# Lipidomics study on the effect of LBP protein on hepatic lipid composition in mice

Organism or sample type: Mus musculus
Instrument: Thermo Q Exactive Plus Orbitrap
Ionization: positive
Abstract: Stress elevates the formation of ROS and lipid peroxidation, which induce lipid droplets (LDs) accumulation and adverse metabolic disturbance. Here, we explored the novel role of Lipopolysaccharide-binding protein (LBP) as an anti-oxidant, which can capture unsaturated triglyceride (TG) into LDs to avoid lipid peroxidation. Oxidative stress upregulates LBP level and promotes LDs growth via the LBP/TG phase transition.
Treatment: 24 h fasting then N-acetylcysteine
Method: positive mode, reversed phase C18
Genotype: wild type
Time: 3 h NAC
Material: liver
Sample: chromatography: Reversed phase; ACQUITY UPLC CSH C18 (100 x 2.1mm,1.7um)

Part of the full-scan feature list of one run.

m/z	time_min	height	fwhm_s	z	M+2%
515.3503	2.62	1.2e6	10	1	-
435.3932	2.62	7.1e5	12	-	-
450.3543	2.64	1.2e6	8	1	-
494.3594	2.64	7.2e5	16	1	-
251.9804	2.64	5.1e5	18	-	-
385.2871	2.64	4.3e5	9	1	-
478.3303	2.64	3.9e5	11	-	-
498.4618	2.64	3.8e5	8	1	-
415.0414	2.66	4.0e6	14	1	58
308.0426	2.66	1.7e6	13	1	43
614.3396	2.68	2.5e6	14	1	-
881.7285	2.68	6.3e5	9	-	-
540.4452	2.68	6.1e5	21	-	-
419.0351	2.68	5.4e5	8	-	-
1069.7151	2.70	8.3e6	8	1	15
524.4432	2.70	1.5e6	9	-	-
1137.7037	2.70	6.9e5	9	1	-
644.3765	2.70	6.9e5	9	-	-
496.4198	2.70	6.3e5	17	-	-
490.4583	2.70	6.0e5	14	-	-
1066.7065	2.70	5.5e5	5	2	-
301.2232	2.70	3.7e5	10	-	-
524.2969	2.73	1.4e6	13	-	-
808.0323	2.73	1.3e6	9	2	-
1070.2186	2.73	9.8e5	6	-	-
805.0237	2.73	8.8e5	8	2	-
608.3222	2.73	8.4e5	13	-	-
525.1493	2.73	8.1e5	10	-	-
1019.7031	2.73	7.3e5	9	1	-
507.3628	2.73	7.1e5	9	-	-
625.4903	2.73	5.2e5	10	-	-
523.6002	2.73	4.2e5	15	-	-
1085.6893	2.73	4.0e5	6	-	-
952.7390	2.73	3.8e5	8	-	-
627.4711	2.75	1.7e6	9	1	-
1593.0752	2.75	5.0e5	6	1	-
269.2256	2.76	2.0e6	10	1	-
524.5895	2.76	1.4e6	15	-	-
524.1433	2.76	1.1e6	13	-	-
543.3431	2.76	1.1e6	11	-	-
541.3658	2.79	2.7e6	9	1	-
524.5795	2.79	1.3e6	14	-	-
314.3407	2.79	1.3e6	11	-	-
326.3043	2.79	1.2e6	10	-	-
411.3028	2.79	1.0e6	9	-	-
977.7503	2.79	9.7e5	6	-	-
614.3663	2.79	8.8e5	11	-	-
951.7338	2.79	8.6e5	10	-	-
1073.7493	2.79	6.7e5	9	-	-
557.5600	2.79	6.7e5	13	-	-
568.4070	2.79	4.9e5	9	-	-
298.3459	2.81	1.4e6	11	-	-
582.4234	2.81	1.2e6	8	1	-
487.2781	2.81	8.5e5	8	-	-
476.3701	2.81	7.4e5	11	-	-
878.8106	2.81	6.3e5	62	-	-
354.3356	2.81	4.6e5	11	-	-
1005.6865	2.83	4.8e6	9	1	19
572.3671	2.83	4.1e6	9	1	-
563.3501	2.83	1.5e6	13	-	-
452.3124	2.83	9.9e5	13	1	-
427.3024	2.83	4.6e5	22	-	-
256.2629	2.83	4.4e5	15	-	-
586.4241	2.83	3.7e5	11	-	-
884.6141	2.85	1.0e6	8	1	-
846.7527	2.85	6.0e5	53	-	-
588.3409	2.85	5.5e5	6	-	-
579.3207	2.85	4.1e5	9	-	-
920.7679	2.85	3.8e5	50	-	-
482.2820	2.87	1.7e6	13	-	-
482.2902	2.87	1.2e6	12	-	-
1027.6683	2.87	8.6e5	11	1	-
472.3986	2.87	6.8e5	10	-	-
370.3670	2.87	6.6e5	13	-	-
583.4436	2.87	5.8e5	10	-	-
310.3095	2.87	4.2e5	14	-	-
520.2789	2.87	4.0e5	12	-	-
1444.9552	2.89	9.4e5	12	1	45
564.3511	2.89	7.5e5	12	-	-
504.3049	2.92	6.1e6	16	1	6
341.3039	2.92	3.5e6	13	1	-
284.3304	2.92	6.1e5	12	-	-
480.4043	2.94	3.9e6	14	1	9
985.6214	2.94	1.1e6	13	1	-
270.3147	2.94	9.4e5	13	1	-
1466.9353	2.94	3.6e5	6	-	-
282.2784	2.96	2.1e6	13	1	-
282.2208	2.96	1.2e6	12	1	-
396.3827	2.96	3.6e5	9	-	-
714.6043	2.98	6.0e5	15	-	-
301.2302	2.98	4.4e5	9	-	-
850.5464	3.00	3.8e5	13	-	-
508.3392	3.03	3.6e6	13	1	-
686.5735	3.03	1.9e6	13	1	12
685.5768	3.03	5.3e5	15	-	-
989.6543	3.03	3.9e5	12	1	-
897.7717	3.05	4.2e5	39	-	-
690.5321	3.07	3.6e6	13	-	-
733.5180	3.07	3.5e6	20	1	18
707.5026	3.07	3.2e6	12	1	13
533.2788	3.07	1.9e6	12	1	-
537.3323	3.07	1.8e6	11	1	-
719.5503	3.07	1.7e6	20	1	-
872.7681	3.07	1.6e6	56	-	-
353.2654	3.07	1.5e6	9	1	-
709.5398	3.07	1.5e6	11	1	10
712.5889	3.07	1.3e6	15	1	-
415.2357	3.07	1.3e6	11	1	-
437.1926	3.07	1.1e6	27	1	-
313.2728	3.07	8.9e5	18	-	-
712.5141	3.07	8.6e5	9	-	-
331.2834	3.07	6.4e5	11	1	-
706.5060	3.07	6.2e5	16	-	-
530.4044	3.07	6.0e5	12	1	-
923.7875	3.07	4.0e5	26	-	-
745.5126	3.07	4.0e5	9	1	-
725.5117	3.07	3.7e5	15	-	-
508.3750	3.09	4.5e6	17	1	5
713.5106	3.09	3.8e6	9	1	9
729.4848	3.09	7.6e5	11	1	-
732.5210	3.09	7.5e5	20	-	-
295.1288	3.09	4.4e5	9	-	-
708.5428	3.09	4.1e5	11	-	-
770.4355	3.09	4.0e5	11	1	-
457.4718	3.11	1.4e6	13	1	-
438.3544	3.16	5.2e5	8	-	-
431.3833	3.16	3.9e5	9	-	-
442.3881	3.20	2.3e6	16	1	-
670.3085	3.20	6.1e5	11	1	-
718.5474	3.23	7.3e6	20	-	-
716.5478	3.23	4.0e6	20	-	-
563.3483	3.23	3.9e6	9	1	5
759.5336	3.23	2.5e6	12	1	15
742.5638	3.23	2.4e6	9	-	-
530.3573	3.23	1.8e6	13	1	-
356.3514	3.23	1.5e6	12	1	-
735.5553	3.23	1.4e6	10	1	-
416.3724	3.23	1.2e6	12	1	-
738.5292	3.23	8.4e5	13	-	-
739.5989	3.23	7.8e5	9	1	-
755.5005	3.23	6.9e5	13	1	-
761.5736	3.23	6.3e5	9	1	-
758.5353	3.23	5.1e5	10	-	-
246.2423	3.23	4.2e5	48	-	-
675.2636	3.23	4.0e5	9	-	-
734.5606	3.23	3.7e5	10	-	-
739.5262	3.25	3.2e6	13	1	14
541.3660	3.25	1.0e6	10	1	-
758.5684	3.25	9.6e5	22	-	-
760.5811	3.25	7.4e5	17	-	-
783.5710	3.25	6.1e5	21	-	-
810.5984	3.25	6.0e5	20	-	-
786.5983	3.25	5.8e5	18	-	-
411.3031	3.25	4.1e5	10	-	-
769.5762	3.25	3.9e5	12	-	-
437.3017	3.25	3.8e5	20	-	-
504.3048	3.27	4.4e6	12	1	-
510.3911	3.27	4.2e6	10	1	7
532.3729	3.27	2.5e6	13	1	-
441.2515	3.27	2.1e6	9	1	-
379.2809	3.27	1.8e6	10	1	-
765.5418	3.27	1.7e6	10	1	14
576.3416	3.27	1.2e6	14	-	-
664.4566	3.27	4.3e5	62	-	-
738.6030	3.27	4.2e5	10	-	-
764.5453	3.27	4.0e5	10	-	-
855.7380	3.27	3.5e5	20	-	-
947.6441	3.29	1.2e6	9	1	16
344.2608	3.29	5.5e5	10	1	-
502.2910	3.29	4.7e5	12	1	-
1003.7086	3.29	4.0e5	6	-	-
337.1662	3.29	4.0e5	13	-	-
550.2804	3.31	7.6e5	9	1	-
969.7288	3.33	1.7e6	10	1	21
931.6493	3.33	1.5e6	9	1	-
415.2109	3.33	5.7e5	49	1	-
218.0454	3.33	4.7e5	12	-	-
210.1333	3.33	3.8e5	18	-	-
968.7305	3.33	3.6e5	10	-	-
544.3373	3.35	5.9e6	17	1	-
943.7133	3.35	2.3e6	10	1	18
879.7392	3.35	1.7e6	17	1	-
877.7246	3.35	1.2e6	14	1	-
806.5677	3.35	1.2e6	18	1	-
232.0610	3.35	1.1e6	16	-	-
510.2925	3.35	1.0e6	9	1	-
881.7532	3.35	1.0e6	18	1	23
504.2842	3.35	8.3e5	10	1	-
228.1954	3.35	8.0e5	10	-	-
572.3680	3.35	7.8e5	17	-	-
905.7548	3.35	7.4e5	18	1	-
853.7235	3.35	6.2e5	17	1	-
406.3284	3.35	5.0e5	18	-	-
759.5715	3.35	4.9e5	21	-	-
832.5810	3.35	4.7e5	13	1	-
532.3379	3.35	4.1e5	18	1	-
901.7252	3.35	4.0e5	18	1	-
927.7384	3.35	3.8e5	21	1	-
577.3444	3.35	3.7e5	14	-	-
542.3208	3.37	4.7e6	15	1	-
408.3076	3.37	3.2e6	9	1	5
782.5669	3.37	1.3e6	20	-	-
780.5502	3.37	9.9e5	13	1	-
492.3441	3.37	9.3e5	9	1	-
804.5499	3.37	7.5e5	12	1	-
808.5811	3.37	7.5e5	12	1	-
592.3367	3.37	7.2e5	16	1	-
298.3461	3.37	7.1e5	10	-	-
502.3259	3.37	6.7e5	13	1	-
903.7395	3.37	6.7e5	17	1	-
250.1772	3.37	6.5e5	10	-	-
828.5495	3.37	6.2e5	12	1	47
516.3052	3.37	5.0e5	14	1	-
942.7150	3.37	4.7e5	12	-	-
266.1721	3.37	4.3e5	9	-	-
590.3210	3.40	4.7e6	16	1	-
566.3207	3.40	1.8e6	16	1	-
562.3258	3.40	1.3e6	20	-	-
424.2816	3.40	6.8e5	10	1	-
895.7125	3.40	5.8e5	24	-	-
431.3831	3.40	4.7e5	13	-	-
534.2950	3.42	9.2e5	14	1	-
893.6966	3.42	3.6e5	30	1	-
430.3634	3.44	3.9e5	9	-	-
614.3403	3.44	3.6e5	12	-	-
565.3437	3.46	4.7e5	5	1	-
517.3663	3.48	5.6e6	11	1	6
555.3217	3.48	2.3e6	9	1	12
387.3031	3.48	2.0e6	9	1	-
561.4033	3.48	1.1e6	9	-	-
499.3555	3.48	5.7e5	9	1	-
562.4252	3.51	1.1e6	12	1	-
575.4174	3.51	5.0e5	11	1	-
398.4348	3.57	1.2e6	12	1	-
903.6267	3.60	4.3e5	11	1	26
581.3375	3.62	3.8e6	10	1	12
413.3187	3.62	3.4e6	10	1	4
588.4409	3.62	2.8e6	11	1	6
587.4190	3.62	1.7e6	10	-	-
601.4351	3.62	1.2e6	10	1	15
644.5028	3.62	6.9e5	11	1	-
591.3605	3.62	6.7e5	10	1	-
447.3359	3.62	5.5e5	10	1	-
630.4871	3.62	4.2e5	11	1	-
336.3252	3.64	4.0e5	11	-	-
423.4664	3.64	3.7e5	13	1	-
466.1102	3.67	8.0e5	13	-	-
468.1056	3.67	4.4e5	13	-	-
512.1760	3.69	1.1e6	13	1	57
568.2380	3.69	7.9e5	11	1	57
467.1179	3.69	7.7e5	13	1	52
344.0752	3.69	7.0e5	13	-	-
554.2227	3.69	6.2e5	13	1	55
558.4061	3.74	3.7e5	11	1	-
328.3202	3.76	1.4e6	11	1	-
580.1447	3.76	6.5e5	10	1	52
456.4039	3.78	3.5e6	15	1	5
316.3084	3.83	6.9e5	14	2	-
591.3796	3.90	2.4e6	11	1	7
482.4198	3.90	1.6e6	14	1	6
569.3972	3.90	8.7e5	11	1	8
460.2683	3.90	5.7e5	56	-	-
607.3538	3.90	3.6e5	11	1	-
552.4015	3.92	2.0e6	14	1	6
455.3335	3.92	1.2e6	14	1	4
603.3798	3.97	5.2e5	13	1	-
904.8283	4.06	6.9e5	42	1	25
928.8295	4.06	4.5e5	46	1	-
927.8176	4.06	3.7e5	43	-	-
574.3831	4.11	8.2e5	10	1	-
731.5964	4.13	3.7e5	7	1	-
423.3435	4.15	9.9e5	8	-	-
508.4352	4.15	3.9e5	11	1	-
846.5623	4.15	3.9e5	35	1	-
510.3547	4.18	2.9e6	10	1	6
482.3232	4.18	2.0e6	25	1	7
719.5602	4.18	9.5e5	17	-	-
812.5403	4.18	7.8e5	17	-	-
790.5570	4.18	6.4e5	24	1	-
255.9435	4.18	5.3e5	15	-	-
846.7525	4.18	5.2e5	36	1	-
532.3365	4.18	4.4e5	14	1	-
383.3509	4.18	4.3e5	10	-	-
553.3641	4.18	4.1e5	13	1	-
897.7720	4.18	4.1e5	36	-	-
296.9700	4.18	4.0e5	14	-	-
466.3285	4.18	3.9e5	18	-	-
438.3356	4.18	3.6e5	10	-	-
536.3702	4.22	3.6e5	14	1	-
518.3209	4.30	4.3e6	15	1	-
546.3520	4.30	3.5e6	15	1	5
879.7389	4.30	1.8e6	17	1	-
590.3209	4.30	1.8e6	15	1	-
544.3375	4.30	1.8e6	19	1	-
542.3207	4.30	1.7e6	15	1	-
877.7245	4.30	1.2e6	17	1	-
782.5674	4.30	9.7e5	29	1	27
881.7529	4.30	9.7e5	17	1	20
566.3205	4.30	7.6e5	15	1	-
903.7398	4.30	7.1e5	17	1	-
905.7548	4.30	7.0e5	17	1	-
780.5494	4.30	6.9e5	15	1	-
853.7234	4.30	6.6e5	17	1	-
896.7681	4.30	6.3e5	36	-	-
860.5399	4.30	6.0e5	18	1	-
789.5804	4.30	5.9e5	6	-	-
804.5504	4.30	5.7e5	15	1	-
808.5806	4.30	5.3e5	17	1	-
828.5506	4.30	5.0e5	14	1	52
901.7248	4.30	4.3e5	15	1	-
907.7689	4.30	4.1e5	18	1	27
745.5764	4.30	4.0e5	17	-	-
927.7393	4.30	3.9e5	18	1	-
851.7087	4.30	3.8e5	17	1	-
832.5822	4.30	3.6e5	15	1	-
558.4354	4.32	3.8e6	11	1	8
975.7762	4.32	2.5e6	4	1	-
773.6065	4.32	2.2e6	7	1	15
232.0609	4.32	1.1e6	22	1	-
806.5678	4.32	1.0e6	29	1	-
838.5570	4.32	9.1e5	15	1	-
569.3418	4.32	6.7e5	26	-	-
786.5984	4.32	5.6e5	28	1	-
810.5984	4.32	5.2e5	30	-	-
504.3048	4.32	5.1e5	10	-	-
772.6118	4.32	5.0e5	7	-	-
720.5629	4.32	4.7e5	17	1	-
520.3394	4.34	1.5e6	32	1	-
522.3548	4.34	1.1e6	30	1	-
500.4660	4.36	8.9e5	13	1	-
768.6468	4.36	3.8e5	19	-	-
210.1332	4.36	3.7e5	24	-	-
406.3282	4.36	3.6e5	33	-	-
746.5941	4.39	6.5e6	14	-	-
443.2669	4.39	5.3e6	10	1	4
381.2964	4.39	4.6e6	10	1	-
496.3388	4.39	3.6e6	29	1	5
765.6016	4.39	3.4e6	11	1	14
568.3384	4.39	1.7e6	30	-	-
872.7682	4.39	1.6e6	35	-	-
758.5677	4.39	1.0e6	30	1	-
484.2935	4.39	9.5e5	10	1	-
764.6047	4.39	7.9e5	11	-	-
437.1925	4.39	7.1e5	29	1	-
922.7828	4.39	6.5e5	36	-	-
526.2919	4.39	6.1e5	25	1	-
760.5828	4.39	5.5e5	32	-	-
503.3249	4.39	5.2e5	11	1	-
427.2897	4.39	4.6e5	10	1	-
485.5030	4.41	5.0e6	11	1	6
742.6357	4.41	4.7e6	8	1	12
763.5644	4.41	3.8e6	14	1	13
801.5744	4.41	3.1e6	8	1	15
557.4418	4.41	1.8e6	7	2	-
741.6395	4.41	1.1e6	8	-	-
762.5667	4.41	8.8e5	14	-	-
760.6447	4.41	7.9e5	8	1	13
744.4329	4.41	7.5e5	11	1	20
359.3145	4.41	5.6e5	12	1	-
739.6042	4.41	5.1e5	8	1	-
341.3040	4.41	4.4e5	14	1	-
769.5724	4.43	6.9e6	18	1	11
721.3552	4.43	2.4e6	10	1	18
716.3999	4.43	1.7e6	12	1	18
768.5770	4.43	1.6e6	18	-	-
769.6423	4.43	1.5e6	15	1	-
785.5465	4.43	1.1e6	18	1	16
781.5763	4.43	4.6e5	12	-	-
826.4978	4.43	4.6e5	15	1	26
849.7713	4.46	5.3e5	36	-	-
737.3293	4.46	4.3e5	12	1	24
743.4107	4.46	3.9e5	10	-	-
424.3407	4.46	3.8e5	21	-	-
870.7527	4.46	3.7e5	35	1	-
423.3358	4.48	6.6e5	11	-	-
920.7684	4.48	4.8e5	33	1	-
511.2552	4.48	4.1e5	18	1	-
413.2652	4.50	4.2e6	11	1	5
429.2392	4.50	3.7e5	10	1	-
391.2832	4.55	4.7e6	11	1	4
436.3412	4.57	1.7e6	10	1	5
902.8137	4.57	1.4e6	14	1	-
312.3252	4.57	5.5e5	12	1	-
478.4219	4.57	5.2e5	7	1	-
926.8135	4.57	4.8e5	14	1	-
928.8292	4.57	4.2e5	10	1	-
492.4037	4.57	4.2e5	10	1	-
288.9212	4.59	3.7e5	56	-	-
449.3519	4.73	1.2e6	10	1	6
338.3408	4.82	9.9e5	12	1	-
407.3847	4.84	7.9e5	11	1	-
494.3596	4.87	1.3e6	14	1	-
680.3848	4.89	6.0e5	15	-	-
643.2915	4.91	8.2e6	10	1	9
694.3987	4.91	7.1e6	10	1	9
665.3477	4.91	6.0e6	10	-	-
659.2658	4.91	2.6e6	10	1	13
679.3628	4.91	2.6e6	10	-	-
684.3183	4.91	1.7e6	10	1	11
680.3570	4.91	1.4e6	10	-	-
